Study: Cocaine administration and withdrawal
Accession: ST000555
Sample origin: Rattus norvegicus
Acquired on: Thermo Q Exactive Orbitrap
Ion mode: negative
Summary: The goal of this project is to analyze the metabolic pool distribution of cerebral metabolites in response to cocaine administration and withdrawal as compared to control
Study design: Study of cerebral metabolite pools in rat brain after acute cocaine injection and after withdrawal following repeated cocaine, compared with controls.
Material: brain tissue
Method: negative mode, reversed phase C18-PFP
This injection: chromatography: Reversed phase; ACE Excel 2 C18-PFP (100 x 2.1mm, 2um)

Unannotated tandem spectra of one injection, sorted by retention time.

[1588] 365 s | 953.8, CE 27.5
| m/z | rel. int. |
|---|---|
| 487.3 | 25 |
| 645.7 | 22 |
| 663.3 | 24 |
| 666.6 | 18 |
| 701.5 | 44 |
| 713.4 | 24 |
| 750.0 | 22 |
| 794.5 | 24 |
| 811.7 | 47 |
| 862.5 | 20 |
| 864.2 | 56 |
| 865.3 | 100 |
| 866.1 | 65 |
| 890.3 | 60 |
| 893.0 | 25 |
| 908.4 | 25 |
| 909.6 | 32 |
| 910.5 | 35 |
| 921.9 | 18 |
| 923.7 | 50 |
| 932.1 | 18 |
| 934.2 | 20 |

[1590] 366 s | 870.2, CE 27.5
| m/z | rel. int. |
|---|---|
| 723.5 | 34 |
| 749.5 | 49 |
| 750.4 | 12 |
| 793.5 | 9 |
| 807.9 | 12 |
| 808.6 | 100 |

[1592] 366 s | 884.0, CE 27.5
| m/z | rel. int. |
|---|---|
| 283.1 | 21 |
| 302.2 | 7 |
| 305.3 | 9 |
| 393.4 | 11 |
| 577.3 | 9 |
| 579.5 | 7 |
| 581.4 | 12 |
| 585.3 | 8 |
| 599.3 | 16 |
| 603.4 | 8 |
| 735.3 | 31 |
| 737.9 | 12 |
| 747.5 | 10 |
| 761.6 | 8 |
| 794.5 | 29 |
| 806.8 | 7 |
| 807.7 | 12 |
| 808.6 | 9 |
| 820.4 | 100 |
| 821.5 | 10 |
| 856.8 | 12 |
| 865.6 | 11 |

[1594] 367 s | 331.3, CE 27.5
| m/z | rel. int. |
|---|---|
| 313.3 | 100 |
| 314.3 | 16 |

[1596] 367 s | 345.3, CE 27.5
| m/z | rel. int. |
|---|---|
| 313.3 | 100 |
| 314.3 | 21 |
| 331.2 | 5 |

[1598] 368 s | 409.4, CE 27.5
| m/z | rel. int. |
|---|---|
| 335.3 | 100 |
| 336.3 | 23 |
| 391.3 | 11 |
| 392.3 | 4 |

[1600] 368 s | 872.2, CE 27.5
| m/z | rel. int. |
|---|---|
| 723.5 | 36 |
| 724.5 | 19 |
| 749.5 | 48 |
| 750.5 | 35 |
| 751.5 | 6 |
| 793.5 | 7 |
| 808.0 | 19 |
| 808.6 | 100 |
| 809.5 | 53 |

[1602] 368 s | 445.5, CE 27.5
| m/z | rel. int. |
|---|---|
| 191.1 | 9 |
| 295.3 | 4 |
| 313.3 | 100 |
| 314.2 | 22 |
| 415.4 | 34 |
| 416.4 | 12 |
| 427.4 | 13 |
| 428.3 | 5 |

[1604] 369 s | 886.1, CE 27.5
| m/z | rel. int. |
|---|---|
| 723.5 | 14 |
| 749.5 | 19 |
| 750.6 | 6 |
| 807.8 | 13 |
| 808.5 | 100 |
| 809.6 | 14 |

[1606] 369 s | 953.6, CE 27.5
| m/z | rel. int. |
|---|---|
| 406.3 | 28 |
| 663.3 | 93 |
| 701.3 | 63 |
| 711.9 | 36 |
| 717.2 | 40 |
| 733.0 | 31 |
| 805.8 | 46 |
| 831.7 | 31 |
| 838.4 | 57 |
| 840.3 | 33 |
| 849.2 | 46 |
| 850.8 | 54 |
| 852.3 | 56 |
| 865.1 | 100 |
| 865.9 | 41 |
| 866.6 | 69 |
| 871.9 | 41 |
| 886.9 | 48 |
| 889.9 | 53 |
| 892.7 | 58 |
| 896.2 | 29 |
| 924.2 | 41 |

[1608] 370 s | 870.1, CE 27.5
| m/z | rel. int. |
|---|---|
| 723.5 | 29 |
| 749.4 | 44 |
| 750.4 | 12 |
| 793.3 | 7 |
| 808.4 | 100 |

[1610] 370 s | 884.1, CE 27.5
| m/z | rel. int. |
|---|---|
| 279.4 | 24 |
| 283.5 | 11 |
| 305.3 | 33 |
| 415.3 | 18 |
| 419.2 | 16 |
| 441.2 | 15 |
| 442.1 | 13 |
| 577.3 | 16 |
| 578.5 | 19 |
| 582.2 | 14 |
| 603.5 | 33 |
| 702.8 | 21 |
| 735.4 | 40 |
| 749.6 | 20 |
| 761.3 | 11 |
| 803.3 | 11 |
| 808.3 | 82 |
| 808.9 | 20 |
| 820.4 | 100 |
| 822.6 | 29 |
| 848.9 | 19 |
| 850.8 | 14 |
